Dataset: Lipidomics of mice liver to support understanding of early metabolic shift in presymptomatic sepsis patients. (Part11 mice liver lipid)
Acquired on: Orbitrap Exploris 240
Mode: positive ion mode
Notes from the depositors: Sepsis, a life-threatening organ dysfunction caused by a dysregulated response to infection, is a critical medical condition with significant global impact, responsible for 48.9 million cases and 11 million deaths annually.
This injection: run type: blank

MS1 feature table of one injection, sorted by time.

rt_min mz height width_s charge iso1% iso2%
7.05 808.590 4.8e4 7 - - -
7.06 774.901 6.2e4 6 - - -
7.09 733.546 4.7e4 33 - - -
7.09 1069.460 4.6e4 31 - - -
7.12 806.353 7.1e4 13 - - -
7.12 767.230 5.3e4 23 3 80 -
7.13 744.261 1.4e5 8 1 68 56
7.13 767.397 5.0e4 15 - - -
7.13 750.219 4.9e4 7 - - -
7.13 816.095 4.5e4 25 - - -
7.16 808.757 5.4e4 6 - - -
7.18 767.063 5.2e4 23 - - -
7.18 760.201 5.0e4 6 - - -
7.26 759.899 5.3e4 27 - - -
7.28 825.602 4.7e4 32 - - -
7.29 791.746 5.2e4 19 - - -
7.33 820.863 6.3e4 20 - - -
7.34 760.228 5.7e4 7 - - -
7.35 767.563 5.6e4 17 - - -
7.36 784.408 4.6e4 20 - - -
7.37 777.071 4.8e4 7 3 87 -
7.37 1088.807 4.7e4 35 - - -
7.42 760.058 5.1e4 17 - - -
7.43 777.576 5.2e4 17 - - -
7.47 821.114 5.7e4 34 2 51 -
7.53 818.273 4.8e4 55 - - -
7.53 776.903 4.7e4 31 - - -
7.56 810.758 4.8e4 9 2 96 -
7.58 818.595 5.8e4 14 - - -
7.59 759.569 6.6e4 21 - - -
7.62 718.529 5.7e4 27 - - -
7.63 735.537 4.8e4 5 - - -
7.66 835.622 6.4e4 25 - - -
7.67 811.099 7.8e4 17 - - -
7.67 745.547 5.0e4 47 - - -
7.67 733.250 5.0e4 12 - - -
7.71 828.105 4.6e4 8 - - -
7.72 796.583 5.2e4 5 - - -
7.73 835.373 6.1e4 35 - - -
7.75 786.743 4.8e4 14 - - -
